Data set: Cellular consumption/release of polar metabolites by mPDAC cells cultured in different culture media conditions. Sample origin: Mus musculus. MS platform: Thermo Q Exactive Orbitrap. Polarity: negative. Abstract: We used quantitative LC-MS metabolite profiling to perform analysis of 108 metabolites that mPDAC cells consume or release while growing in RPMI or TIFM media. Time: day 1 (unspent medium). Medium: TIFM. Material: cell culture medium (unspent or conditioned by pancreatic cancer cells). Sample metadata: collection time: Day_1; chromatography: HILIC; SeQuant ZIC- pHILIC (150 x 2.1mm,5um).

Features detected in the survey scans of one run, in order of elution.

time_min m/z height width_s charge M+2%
10.01 899.089 3.3e4 9 - -
10.01 308.080 2.8e4 8 - -
10.01 411.495 2.7e4 11 - -
10.01 88.799 2.1e4 13 - -
10.03 245.090 1.7e5 15 - -
10.03 100.041 1.5e5 40 - -
10.03 205.037 7.5e4 13 - -
10.03 320.098 6.8e4 9 - -
10.03 180.118 4.0e4 7 - -
10.03 126.997 2.4e4 7 - -
10.03 279.079 2.4e4 9 - -
10.03 91.713 2.0e4 6 - -
10.05 111.010 1.2e5 12 - -
10.05 115.004 6.7e4 6 - -
10.05 80.966 6.1e4 40 - -
10.05 458.183 5.8e4 18 - -
10.05 401.949 5.2e4 12 - -
10.05 163.036 5.0e4 18 - -
10.05 124.041 4.9e4 58 - -
10.05 755.097 4.6e4 13 - -
10.05 94.990 4.0e4 7 - -
10.05 121.884 2.2e4 14 - -
10.07 173.011 1.0e5 12 - -
10.07 115.041 6.8e4 65 - -
10.07 113.056 5.0e4 6 - -
10.07 166.064 4.1e4 13 - -
10.07 94.993 4.0e4 7 - -
10.07 177.071 3.9e4 14 - -
10.07 313.073 3.8e4 7 - -
10.07 275.120 3.2e4 14 - -
10.07 323.101 3.0e4 5 - -
10.07 419.960 2.7e4 14 - -
10.07 90.020 2.2e4 18 - -
10.07 157.125 2.1e4 14 - -
10.09 274.010 1.3e5 27 - -
10.09 197.086 5.6e4 12 - -
10.09 150.087 4.9e4 25 - -
10.09 866.362 3.2e4 8 - -
10.09 104.004 3.0e4 19 - -
10.09 418.004 2.5e4 11 - -
10.09 277.014 2.4e4 12 - -
10.11 194.078 2.2e5 12 - -
10.11 144.068 5.9e4 19 - -
10.11 423.958 5.8e4 5 - -
10.11 168.701 3.2e4 26 - -
10.11 553.741 3.2e4 9 - -
10.11 340.989 2.5e4 6 - -
10.11 136.053 2.3e4 8 - -
10.11 157.015 1.9e4 13 - -
10.13 299.971 2.6e5 14 - -
10.13 229.974 3.4e4 11 - -
10.13 181.047 3.3e4 18 - -
10.15 298.974 2.7e5 14 1 -
10.15 145.052 7.8e4 19 - -
10.15 132.925 6.4e4 19 - -
10.15 236.955 4.6e4 11 - -
10.15 258.984 3.2e4 11 - -
10.15 357.942 2.9e4 8 - -
10.17 76.032 2.6e5 4 - -
10.17 286.914 1.3e5 12 - -
10.17 270.105 1.2e5 18 - -
10.17 378.957 1.1e5 13 - -
10.17 302.975 9.1e4 12 - -
10.17 82.030 9.0e4 28 - -
10.17 254.884 7.9e4 11 - -
10.17 369.048 6.0e4 9 - -
10.17 80.917 4.8e4 7 - -
10.17 115.004 4.6e4 9 - -
10.17 258.923 4.4e4 21 - -
10.17 411.093 4.0e4 11 - -
10.17 237.952 3.8e4 12 - -
10.17 216.038 3.7e4 15 - -
10.17 453.931 3.3e4 11 - -
10.17 362.025 3.0e4 8 - -
10.17 277.966 2.7e4 8 - -
10.17 242.963 2.4e4 18 - -
10.17 103.016 2.2e4 15 - -
10.17 553.764 2.1e4 5 - -
10.18 116.929 1.2e5 15 - -
10.18 313.933 1.0e5 9 - -
10.18 301.978 7.6e4 13 - -
10.18 305.014 7.6e4 15 - -
10.18 252.886 6.1e4 14 - -
10.18 225.101 5.6e4 12 - -
10.18 195.908 5.2e4 15 - -
10.18 260.982 3.8e4 19 - -
10.18 423.974 3.8e4 5 - -
10.18 75.070 2.8e4 5 - -
10.18 78.967 2.0e4 18 - -
10.20 154.949 2.7e5 11 - -
10.20 174.956 2.2e5 12 - -
10.20 209.936 9.4e4 12 - -
10.20 310.904 7.5e4 9 - -
10.20 272.885 7.4e4 11 - -
10.20 284.140 5.8e4 8 - -
10.20 217.085 5.2e4 9 - -
10.20 234.924 4.4e4 9 - -
10.20 122.969 3.1e4 11 - -
10.20 292.894 2.4e4 12 - -
10.20 136.938 2.0e4 6 - -
10.20 341.112 1.9e4 14 - -
10.22 358.991 1.2e5 7 - -
10.22 355.981 1.0e5 7 - -
10.22 233.926 6.9e4 12 - -
10.22 288.911 5.8e4 11 - -
10.22 276.934 5.3e4 27 - -
10.22 94.972 5.2e4 18 - -
10.22 238.130 3.8e4 48 - -
10.22 165.060 2.7e4 7 - -
10.22 336.901 2.6e4 7 - -
10.22 184.969 2.5e4 11 - -
10.24 282.012 1.4e5 8 1 -
10.24 319.030 9.0e4 11 - -
10.24 283.010 8.7e4 8 - -
10.24 247.992 8.6e4 7 - -
10.24 280.000 7.6e4 7 - -
10.24 279.002 7.3e4 7 - -
10.24 249.999 6.6e4 7 - -
10.24 265.085 6.5e4 12 - -
10.24 107.042 6.0e4 6 - -
10.24 225.112 5.1e4 9 - -
10.24 94.990 4.7e4 53 - -
10.24 293.131 4.6e4 7 - -
10.24 109.050 3.8e4 13 - -
10.24 290.121 3.7e4 6 - -
10.24 280.008 3.5e4 6 - -
10.24 324.047 3.4e4 9 - -
10.24 140.921 3.0e4 12 - -
10.24 361.010 2.8e4 11 - -
10.24 171.068 2.6e4 11 - -
10.24 340.980 2.0e4 9 - -
10.26 94.978 1.3e5 52 - -
10.26 138.989 1.1e5 91 - -
10.26 239.142 9.0e4 118 - -
10.26 423.940 5.8e4 20 - -
10.26 293.178 5.4e4 33 - -
10.26 200.025 5.1e4 6 - -
10.26 185.024 4.3e4 7 - -
10.26 164.985 3.7e4 26 - -
10.26 138.061 3.7e4 9 - -
10.26 113.000 3.4e4 19 - -
10.26 81.046 3.3e4 12 - -
10.26 106.041 2.7e4 9 - -
10.28 316.113 1.9e5 9 - -
10.28 170.998 1.8e5 46 - -
10.28 150.024 1.8e5 7 1 -
10.28 106.043 1.2e5 9 - -
10.28 397.992 1.1e5 7 - -
10.28 208.085 9.0e4 15 - -
10.28 203.035 8.7e4 8 - -
10.28 354.084 6.9e4 6 - -
10.28 403.008 5.4e4 5 - -
10.28 290.140 5.4e4 12 - -
10.28 381.102 5.1e4 6 - -
10.28 334.963 3.6e4 5 - -
10.28 268.097 3.1e4 6 - -
10.28 242.105 2.5e4 19 - -
10.28 177.042 2.4e4 7 - -
10.28 156.068 2.4e4 11 - -
10.28 85.210 2.3e4 9 - -
10.30 326.112 2.0e5 8 - -
10.30 123.903 1.4e5 78 - -
10.30 291.051 1.4e5 6 - -
10.30 284.953 1.1e5 7 - -
10.30 219.040 1.1e5 6 - -
10.30 271.063 7.9e4 13 - -
10.30 334.102 6.7e4 16 - -
10.30 188.094 6.6e4 12 - -
10.30 326.030 5.1e4 5 - -
10.30 175.063 3.6e4 51 - -
10.30 167.109 2.1e4 8 - -
10.32 317.098 1.8e5 11 - -
10.32 219.067 1.5e5 9 - -
10.32 216.030 7.0e4 6 - -
10.32 362.931 5.4e4 7 - -
10.32 276.080 4.8e4 9 - -
10.32 267.941 4.4e4 5 - -
10.32 94.989 4.3e4 27 - -
10.32 81.197 2.8e4 20 - -
10.34 151.069 2.5e5 12 - -
10.34 146.030 2.0e5 8 - -
10.34 146.062 1.5e5 12 - -
10.34 159.474 1.0e5 9 - -
10.34 331.129 9.7e4 8 - -
10.34 226.096 9.5e4 12 - -
10.34 151.079 7.7e4 13 - -
10.34 159.532 6.9e4 9 - -
10.34 125.901 5.2e4 13 - -
10.34 463.955 4.7e4 7 - -
10.34 167.046 4.3e4 12 - -
10.34 85.214 3.9e4 11 - -
10.34 173.091 3.9e4 32 - -
10.34 170.014 3.8e4 9 - -
10.34 463.659 3.6e4 9 - -
10.34 115.995 3.4e4 8 - -
10.34 98.829 3.4e4 12 - -
10.34 105.937 3.2e4 12 - -
10.34 152.003 3.2e4 8 - -
10.34 252.864 3.0e4 11 - -
10.34 113.812 2.9e4 16 - -
10.34 80.141 2.9e4 26 - -
10.34 75.477 2.6e4 16 - -
10.34 96.133 2.3e4 7 - -
10.34 74.531 2.0e4 7 - -
10.36 159.471 1.2e5 15 - -
10.36 106.070 1.2e5 14 - -
10.36 174.049 8.4e4 13 - -
10.36 141.276 7.8e4 7 - -
10.36 465.160 7.0e4 9 - -
10.36 137.992 6.8e4 13 - -
10.36 523.374 6.7e4 19 - -
10.36 293.045 5.6e4 12 - -
10.36 250.850 5.0e4 31 - -
10.36 350.360 4.9e4 19 - -
10.36 436.950 4.6e4 9 - -
10.36 158.588 4.4e4 11 - -
10.36 184.063 4.2e4 59 - -
10.36 168.044 4.2e4 8 - -
10.36 98.824 3.9e4 13 - -
10.36 152.924 3.7e4 18 - -
10.36 144.137 3.7e4 16 - -
10.36 159.031 3.5e4 16 - -
10.36 227.528 3.5e4 9 - -
10.36 82.637 3.5e4 12 - -
10.36 189.042 2.9e4 8 - -
10.38 147.044 2.6e5 13 - -
10.38 423.932 1.2e5 8 - -
10.38 115.004 9.4e4 14 - -
10.38 156.032 6.8e4 12 - -
10.38 865.163 6.1e4 13 - -
10.38 159.412 6.0e4 15 - -
10.38 256.743 5.3e4 14 - -
10.38 753.659 4.7e4 15 - -
10.38 294.401 4.7e4 26 - -
10.38 92.471 4.6e4 15 - -
10.38 167.059 4.4e4 9 - -
10.38 138.021 4.4e4 9 - -
10.38 94.994 4.3e4 28 - -
10.38 109.795 3.9e4 18 - -
10.38 301.903 3.9e4 20 - -
10.38 360.118 3.9e4 16 - -
10.38 168.751 3.7e4 11 - -
10.38 586.761 3.6e4 25 - -
10.38 130.846 3.5e4 21 - -
10.38 484.931 3.4e4 12 - -
10.38 115.603 3.3e4 18 - -
10.38 104.414 3.3e4 16 - -
10.38 216.295 3.0e4 45 - -
10.38 320.559 2.8e4 27 - -
10.38 97.521 2.7e4 48 - -
10.38 74.220 2.4e4 13 - -
10.40 334.131 9.8e4 7 - -
10.40 637.875 9.6e4 18 - -
10.40 122.986 8.5e4 13 - -
10.40 116.048 7.8e4 9 - -
10.40 152.013 7.1e4 12 - -
10.40 175.039 5.7e4 12 - -
10.40 167.037 4.8e4 16 - -
10.40 667.663 4.7e4 9 - -
10.40 122.026 4.4e4 16 - -
10.40 200.071 4.3e4 7 - -
10.40 341.000 4.3e4 15 - -
10.40 469.735 4.3e4 35 - -
10.40 149.316 4.0e4 12 - -
10.40 221.007 3.6e4 13 - -
10.40 146.692 3.6e4 14 - -
10.40 667.158 3.5e4 13 - -
10.40 114.057 3.4e4 41 - -
10.40 260.798 3.2e4 13 - -
10.40 113.226 3.2e4 29 - -
10.40 99.418 3.2e4 31 - -
10.40 107.594 3.1e4 33 - -
10.40 72.690 3.0e4 18 - -
10.40 102.372 2.9e4 12 - -
10.40 120.547 2.9e4 6 - -
10.40 82.274 2.9e4 11 - -
10.40 179.925 2.8e4 20 - -
10.40 93.007 2.4e4 15 - -
10.42 168.029 2.6e5 15 - -
10.42 329.115 1.4e5 9 - -
10.42 152.061 1.3e5 15 - -
10.42 193.066 1.1e5 29 - -
10.42 303.135 1.1e5 8 - -
10.42 146.035 1.1e5 11 - -
10.42 146.057 1.0e5 13 - -
10.42 146.021 7.9e4 11 - -
10.42 662.393 6.8e4 19 - -
10.42 151.037 5.0e4 13 - -
10.42 74.223 4.9e4 27 - -
10.42 271.341 4.8e4 9 - -
10.42 85.207 4.8e4 11 - -
10.42 481.185 4.7e4 8 - -
10.42 384.523 4.3e4 31 - -
10.42 245.160 4.1e4 31 - -
10.42 94.774 3.6e4 14 - -
10.42 74.241 3.6e4 12 - -
10.42 608.032 3.1e4 12 - -
10.42 287.176 2.9e4 28 - -
10.42 121.235 2.5e4 9 - -
10.42 78.090 2.4e4 9 - -
10.42 78.766 2.1e4 13 - -
10.44 320.101 1.8e5 11 - -
10.44 151.045 1.8e5 14 - -
10.44 173.046 1.6e5 14 - -
10.44 321.144 1.5e5 8 - -
10.44 165.051 1.3e5 14 - -
10.44 193.047 1.1e5 13 - -
10.44 205.037 8.9e4 11 - -
10.44 232.030 6.8e4 19 - -
10.44 326.161 6.6e4 8 - -
10.44 423.975 6.4e4 7 - -
10.44 162.539 4.2e4 16 - -
10.44 350.364 4.1e4 34 - -
10.44 121.884 3.4e4 8 - -
10.44 85.223 3.1e4 11 - -
10.44 98.813 2.7e4 7 - -
10.44 90.031 2.5e4 19 - -
10.44 85.225 2.3e4 9 - -
10.46 151.082 9.6e4 15 - -
10.46 662.406 5.6e4 15 - -
10.46 325.117 5.3e4 8 - -
10.46 337.065 3.9e4 11 - -
10.46 85.250 3.3e4 29 - -
10.46 196.054 3.0e4 11 - -
10.46 97.989 2.8e4 6 - -
10.46 140.834 2.2e4 6 - -
10.48 146.032 2.1e5 12 - -
10.48 146.065 1.6e5 5 - -
10.48 269.129 1.4e5 12 - -
10.48 315.083 1.3e5 13 - -
10.48 136.100 1.2e5 12 - -
10.48 154.052 6.9e4 13 - -
10.48 94.973 6.1e4 5 - -
10.48 111.021 4.3e4 40 - -
10.48 397.991 3.6e4 12 - -
10.48 188.433 3.3e4 7 - -
10.48 166.995 3.2e4 26 - -
10.48 117.436 2.6e4 6 - -
10.50 300.051 1.8e5 12 - -
10.50 256.022 9.2e4 8 - -
10.50 159.527 5.1e4 27 - -
10.50 255.068 4.9e4 15 - -
10.50 342.082 3.8e4 14 - -
10.50 74.843 3.0e4 28 - -
10.52 119.018 1.8e5 5 - -
10.52 301.068 5.7e4 12 - -
10.54 305.081 8.7e4 7 - -
10.54 159.466 7.3e4 18 - -
10.54 311.142 5.5e4 5 - -
10.54 283.099 5.2e4 9 - -
10.54 279.085 4.8e4 8 - -
10.54 138.030 3.6e4 15 - -
10.54 256.238 3.0e4 21 - -
10.54 288.116 3.0e4 7 - -
10.54 98.820 2.5e4 14 - -
10.54 115.940 2.2e4 15 - -
10.56 136.037 1.4e5 8 - -
10.56 637.847 4.6e4 8 - -
10.56 310.098 4.3e4 13 - -
10.56 306.085 4.2e4 5 - -
10.56 192.025 4.1e4 27 - -
10.56 140.073 3.0e4 36 - -
10.56 436.952 2.6e4 8 - -
10.58 132.045 8.1e4 8 - -
10.58 136.055 5.1e4 15 - -
10.58 132.020 4.3e4 11 - -
10.58 137.992 3.1e4 22 - -
10.58 668.172 2.7e4 9 - -
10.58 123.990 2.4e4 40 - -
10.58 98.812 2.2e4 21 - -
10.58 98.824 2.2e4 8 - -
10.60 132.035 1.8e5 17 - -
10.60 166.083 1.7e5 12 - -
10.60 118.034 1.3e5 14 - -
10.60 132.038 1.1e5 15 - -
10.60 423.930 6.6e4 8 - -
10.60 142.052 5.4e4 44 - -
10.60 140.244 4.8e4 11 - -
10.60 98.826 2.6e4 5 - -
10.60 91.031 2.3e4 17 - -
10.60 91.713 2.2e4 7 - -
10.60 97.422 2.2e4 13 - -
10.62 295.079 1.7e5 11 - -
10.62 137.042 1.5e5 12 - -
10.62 133.028 1.4e5 11 - -
10.62 387.989 1.1e5 14 1 -
10.62 312.008 5.4e4 22 - -
10.62 450.099 4.3e4 7 - -
10.62 222.064 3.0e4 7 - -
10.62 149.317 2.3e4 32 - -
10.64 115.005 2.6e5 15 - -
10.64 269.083 2.0e5 9 - -
10.64 287.052 1.2e5 8 - -
10.64 114.021 1.0e5 24 - -
10.64 179.031 7.8e4 12 - -
10.64 265.070 6.8e4 9 - -
10.64 436.059 6.2e4 14 - -
10.64 209.061 4.4e4 11 - -
10.64 271.319 4.4e4 26 - -
10.64 523.383 3.9e4 15 - -
